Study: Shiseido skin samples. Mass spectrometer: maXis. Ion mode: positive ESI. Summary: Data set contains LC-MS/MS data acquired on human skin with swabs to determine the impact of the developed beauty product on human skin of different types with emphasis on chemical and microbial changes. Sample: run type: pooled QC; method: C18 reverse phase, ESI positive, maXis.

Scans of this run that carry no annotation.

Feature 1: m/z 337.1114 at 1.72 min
224.935 639
248.931 689
272.889 789
295.156 959
301.012 999
308.911 879
318.929 929
328.909 959
329.179 989

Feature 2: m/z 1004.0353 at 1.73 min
411.948 149
546.087 178
709.728 119
731.962 121
764.699 130
898.173 119
922.001 119
943.989 999
944.057 116
944.999 258

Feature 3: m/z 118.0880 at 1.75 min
99.079 83
100.232 23
118.086 999

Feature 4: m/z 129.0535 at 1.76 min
99.047 235
129.055 999

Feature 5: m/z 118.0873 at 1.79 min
82.013 92
118.086 999

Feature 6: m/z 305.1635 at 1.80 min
206.898 207
228.992 131
244.966 476
261.044 753
287.906 776
288.926 584
294.944 469
299.910 999
303.227 438

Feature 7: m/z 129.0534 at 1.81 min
92.943 257
129.051 999

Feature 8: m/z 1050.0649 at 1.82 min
129.054 999
664.730 57
780.732 66
875.957 112
943.999 118
949.760 64
964.101 76
1006.002 77

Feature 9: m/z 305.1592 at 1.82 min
266.947 205
281.011 199
303.176 50
305.161 999

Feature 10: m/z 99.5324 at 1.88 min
90.529 111
97.012 999

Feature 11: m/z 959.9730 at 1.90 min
346.299 29
347.290 29
507.497 121
657.956 98
753.716 59
754.299 31
940.956 106
958.008 98
958.094 37
959.964 999

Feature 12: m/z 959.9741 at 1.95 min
451.996 141
580.767 56
658.283 101
668.001 100
672.740 130
731.116 101
822.636 130
856.900 103
901.995 68
959.968 999

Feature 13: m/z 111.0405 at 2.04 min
88.019 999
88.084 297
98.936 211
99.078 113
100.034 875

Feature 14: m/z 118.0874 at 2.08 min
118.033 493
118.087 999

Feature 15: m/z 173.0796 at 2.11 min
124.976 129
133.980 105
143.029 99
145.955 93
150.011 69
156.982 71
173.078 999

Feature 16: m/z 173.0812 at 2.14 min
101.060 152
148.981 130
149.047 180
149.941 80
150.011 233
173.078 999

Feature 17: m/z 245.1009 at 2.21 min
162.115 120
204.113 91
209.160 96
221.929 90
222.189 19
245.103 999

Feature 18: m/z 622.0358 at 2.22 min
355.190 114
361.878 106
366.813 112
416.783 113
444.803 102
448.868 125
460.273 100
498.315 143
516.844 116
622.029 999

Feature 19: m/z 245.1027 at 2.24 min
208.908 69
245.101 999

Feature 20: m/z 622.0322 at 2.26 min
248.906 132
331.957 106
370.379 181
428.834 137
477.985 167
482.240 130
493.316 115
496.318 226
508.841 104
622.032 999

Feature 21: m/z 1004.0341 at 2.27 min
84.084 114
128.142 69
514.692 65
742.848 100
916.239 89
916.629 78
921.983 66
943.993 999
944.991 116
946.012 104

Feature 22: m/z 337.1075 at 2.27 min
125.097 243
242.920 149
308.955 231
335.235 186
337.104 999

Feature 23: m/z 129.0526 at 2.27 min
129.038 999
129.074 829

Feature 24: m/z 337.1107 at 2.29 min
133.084 188
198.877 217
232.943 165
273.880 161
278.930 219
295.947 124
308.909 169
320.904 167
325.959 198
337.106 999

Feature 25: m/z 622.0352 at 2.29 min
204.967 123
269.934 118
346.046 104
426.789 112
437.843 130
444.263 129
456.755 159
458.823 95
522.743 99
622.031 999

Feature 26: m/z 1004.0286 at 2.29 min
703.239 104
769.314 191
858.621 242
862.659 108
876.580 172
880.743 104
883.744 108
943.995 999
944.984 255
969.647 151

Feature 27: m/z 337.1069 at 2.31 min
195.032 220
227.234 182
233.055 192
253.966 163
297.191 241
305.961 246
316.915 151
318.930 253
335.223 163
337.106 999

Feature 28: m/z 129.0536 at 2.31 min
128.020 237
128.080 305
129.054 999
129.087 193

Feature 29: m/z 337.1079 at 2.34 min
161.026 601
161.123 999
241.867 516
259.027 635
259.881 559
295.010 686
302.888 762
314.984 719
319.033 516
335.255 635

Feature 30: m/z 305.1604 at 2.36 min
147.186 34
176.980 98
264.946 114
280.024 102
285.280 145
305.158 999

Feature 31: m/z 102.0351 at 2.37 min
79.017 261
79.045 201
84.960 999
85.026 226
97.031 176

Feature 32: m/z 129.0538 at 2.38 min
92.942 95
112.005 238
115.505 92
129.052 999

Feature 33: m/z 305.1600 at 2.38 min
107.072 999
181.048 901
194.048 728
233.073 728
251.906 836
264.068 586
280.946 500
286.948 912
286.993 500

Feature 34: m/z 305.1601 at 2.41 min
107.071 221
120.044 112
124.090 301
204.043 136
213.120 175
241.109 413
248.928 207
286.882 115
286.931 108
305.158 999

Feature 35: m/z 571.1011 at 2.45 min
293.014 145
301.074 999
302.076 129
303.070 42

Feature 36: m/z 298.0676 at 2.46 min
108.045 618
156.011 999
158.033 520
173.065 652
230.883 541
241.139 576
251.009 458
271.033 860
273.944 486
275.257 451

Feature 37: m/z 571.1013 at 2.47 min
293.018 188
301.076 999
302.077 142
303.067 73

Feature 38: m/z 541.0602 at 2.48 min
108.044 49
156.012 189
271.032 999
272.039 151
273.027 50

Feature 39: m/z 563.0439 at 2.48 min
293.015 999
294.019 141
295.013 107
311.025 88

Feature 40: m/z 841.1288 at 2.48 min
293.016 489
294.012 116
301.072 999
302.082 128
311.033 81
563.042 95
571.102 88
573.086 67
600.393 70
702.221 73

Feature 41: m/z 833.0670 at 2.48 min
271.026 103
293.015 999
311.029 105
539.847 132
563.038 112
564.034 77
584.889 80
603.764 85
797.286 99
808.886 65

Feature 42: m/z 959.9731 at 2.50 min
531.763 96
584.710 77
674.675 124
759.733 67
826.487 145
863.895 74
878.601 87
903.888 88
957.994 56
959.969 999

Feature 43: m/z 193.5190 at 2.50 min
133.086 107
135.040 179
140.961 214
173.083 188
174.978 116
175.000 143
176.982 999
181.124 183

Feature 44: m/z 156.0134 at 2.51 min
97.990 918
111.082 999
124.996 900
132.982 540
133.978 801
134.944 990
136.953 486
142.986 990

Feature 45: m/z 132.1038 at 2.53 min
97.033 361
113.964 160
124.975 275
132.103 999

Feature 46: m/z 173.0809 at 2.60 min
90.905 714
106.966 933
115.967 999
116.001 823
132.974 966
138.983 132
139.983 780
156.956 582

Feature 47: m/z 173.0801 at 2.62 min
133.976 115
151.019 92
154.961 122
162.160 160
163.967 122
173.081 999

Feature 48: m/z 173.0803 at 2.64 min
150.033 59
157.098 42
167.955 62
173.077 999

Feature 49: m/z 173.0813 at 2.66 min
132.005 107
154.981 97
155.108 70
156.961 200
157.956 30
162.058 33
173.079 999

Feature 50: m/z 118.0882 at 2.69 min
99.004 109
101.029 179
118.087 999

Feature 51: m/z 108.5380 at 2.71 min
89.508 188
96.009 160
98.512 999
98.741 96

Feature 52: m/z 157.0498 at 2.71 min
84.957 107
115.972 110
133.978 233
139.071 43
157.050 999

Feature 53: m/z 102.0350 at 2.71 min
79.018 182
84.960 342
88.025 999
97.033 298

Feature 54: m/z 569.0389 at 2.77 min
156.012 462
285.024 999
286.032 141
287.018 220
386.920 111
397.105 88
401.925 103
410.942 129
532.052 99
539.034 116

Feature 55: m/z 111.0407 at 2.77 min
87.005 593
91.025 999
92.913 718
92.982 86
93.955 773
97.027 937

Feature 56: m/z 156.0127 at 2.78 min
131.973 238
133.978 999
137.068 47
142.985 406

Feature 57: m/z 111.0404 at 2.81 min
74.967 404
79.020 421
88.024 999
97.029 904
97.085 92
99.017 404
109.043 404
111.044 204

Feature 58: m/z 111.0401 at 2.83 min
74.975 70
79.020 424
87.004 305
88.023 999
90.951 218
96.011 351
97.028 328
99.014 296

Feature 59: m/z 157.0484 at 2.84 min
99.042 29
124.975 105
125.004 109
133.980 165
157.047 999

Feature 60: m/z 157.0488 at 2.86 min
124.041 95
133.983 142
142.984 121
145.996 61
157.050 999

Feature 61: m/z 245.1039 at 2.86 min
133.971 999
209.039 872
227.939 705
243.034 950

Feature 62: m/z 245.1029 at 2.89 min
210.057 118
215.021 75
245.100 999

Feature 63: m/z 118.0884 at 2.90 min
100.030 117
115.504 221
118.086 999

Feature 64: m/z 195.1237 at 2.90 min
89.062 110
107.073 79
133.086 76
151.097 65
158.972 67
173.970 113
176.981 999
188.972 131
190.970 81
195.127 320

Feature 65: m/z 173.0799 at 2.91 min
115.996 51
124.967 215
134.025 110
138.962 217
142.984 355
150.018 273
154.036 194
156.960 105
173.079 999

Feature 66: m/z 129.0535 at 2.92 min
105.039 175
106.757 23
107.238 28
107.537 45
129.052 999

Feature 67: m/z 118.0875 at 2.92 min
100.024 115
109.023 176
118.088 999

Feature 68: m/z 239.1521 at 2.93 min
133.087 838
158.963 377
175.120 607
177.115 769
195.120 999
199.954 538
214.930 453
223.119 353

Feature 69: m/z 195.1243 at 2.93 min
138.071 253
151.095 230
153.981 224
158.970 551
159.973 243
176.980 999
195.126 548

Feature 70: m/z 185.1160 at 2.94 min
143.997 193
162.008 392
163.115 27
166.984 40
185.114 999

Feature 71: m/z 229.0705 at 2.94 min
202.118 120
211.026 95
217.038 130
224.988 98
229.069 999

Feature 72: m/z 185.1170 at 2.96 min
96.994 144
106.967 221
115.968 117
144.002 202
162.015 221
163.117 216
178.980 179
185.116 999

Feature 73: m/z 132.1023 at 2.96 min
113.966 440
132.105 999

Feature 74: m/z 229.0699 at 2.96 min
149.082 87
182.943 235
229.067 999

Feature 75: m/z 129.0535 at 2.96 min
114.042 595
129.052 999

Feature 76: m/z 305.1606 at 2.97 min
211.058 127
235.051 106
251.909 77
260.924 151
270.892 115
275.992 100
286.278 59
303.151 46
303.182 146
305.158 999

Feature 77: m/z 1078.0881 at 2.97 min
157.046 434
157.084 999
158.086 81
158.100 50
583.066 74
664.683 101
792.704 61
938.267 57
993.270 76
1023.563 46

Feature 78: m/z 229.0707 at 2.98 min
105.035 216
136.005 243
179.015 188
186.009 139
209.950 136
210.949 171
229.069 999

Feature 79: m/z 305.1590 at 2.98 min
113.063 127
214.073 127
225.059 165
252.874 156
286.931 108
303.034 112
303.148 48
303.193 108
303.224 171
305.161 999

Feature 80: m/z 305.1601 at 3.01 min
80.946 99
266.896 95
268.002 113
275.053 89
288.885 161
294.926 95
295.911 141
297.894 91
303.180 85
305.159 999

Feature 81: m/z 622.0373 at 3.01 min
171.954 171
387.880 168
398.874 189
408.364 180
512.377 156
540.019 173
575.301 185
577.826 152
603.221 241
622.032 999

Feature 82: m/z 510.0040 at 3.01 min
157.049 260
188.104 264
311.878 270
312.832 244
339.945 350
410.824 237
455.789 333
475.793 228
481.947 280
507.503 999

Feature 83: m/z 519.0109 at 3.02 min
299.860 213
368.894 221
395.480 235
463.784 217
480.923 192
486.819 200
498.464 213
498.499 165
504.042 186
507.500 999

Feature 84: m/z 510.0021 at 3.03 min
229.922 465
277.102 356
359.881 389
433.821 458
451.939 345
452.016 421
481.004 352
498.496 868
507.504 999
508.495 567

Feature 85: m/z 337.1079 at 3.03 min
170.996 151
187.982 242
193.051 49
242.910 26
275.902 164
308.911 110
319.198 136
328.874 136
335.217 193
337.104 999

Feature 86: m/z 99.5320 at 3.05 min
79.016 543
80.997 331
87.002 552
97.029 999

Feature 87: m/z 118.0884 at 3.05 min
99.962 999
100.999 473

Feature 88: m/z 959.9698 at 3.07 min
321.923 133
454.810 146
670.942 110
686.374 117
712.674 110
752.631 110
779.669 112
805.637 136
838.620 162
959.963 999

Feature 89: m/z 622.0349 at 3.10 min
212.917 243
267.945 175
289.944 168
407.863 181
449.865 188
477.985 179
514.478 285
520.443 318
546.736 234
622.033 999

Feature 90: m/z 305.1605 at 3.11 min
191.017 108
211.029 67
211.070 75
229.039 85
259.146 65
261.020 75
274.914 63
285.170 83
303.140 70
305.159 999

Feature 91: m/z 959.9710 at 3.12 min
573.741 96
659.356 74
668.631 108
704.676 88
734.962 73
747.672 80
801.076 75
804.178 105
826.529 81
959.967 999

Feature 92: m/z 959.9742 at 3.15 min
372.821 172
508.006 138
571.877 150
688.663 97
741.696 102
742.172 189
775.165 136
822.158 128
876.106 188
959.961 999

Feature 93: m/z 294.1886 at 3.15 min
125.018 278
191.085 219
205.101 209
215.889 363
242.919 322
258.920 265
266.953 221
276.174 999
277.180 258
289.019 178

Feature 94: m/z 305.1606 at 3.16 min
211.071 84
217.065 127
243.247 96
247.056 104
250.951 92
253.088 94
269.918 57
286.279 63
303.140 144
305.159 999

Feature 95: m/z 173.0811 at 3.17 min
113.962 99
141.028 164
149.941 63
173.078 999

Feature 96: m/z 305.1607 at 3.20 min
107.074 83
211.019 103
223.044 51
224.906 152
234.023 55
238.256 45
269.919 110
302.227 49
303.146 127
305.159 999

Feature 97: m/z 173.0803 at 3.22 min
84.962 98
101.059 110
138.965 139
150.013 289
162.005 110
173.083 999

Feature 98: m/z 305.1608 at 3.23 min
92.996 76
193.054 83
211.026 95
233.107 120
236.833 132
247.021 132
259.136 78
286.928 133
303.156 149
305.157 999

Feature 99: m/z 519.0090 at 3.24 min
247.925 276
327.961 317
404.492 288
424.944 276
440.480 320
507.502 999
508.003 296
509.843 370
510.022 285
516.508 608

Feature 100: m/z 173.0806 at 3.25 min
131.932 68
141.041 168
156.978 133
160.022 112
167.965 107
173.080 999
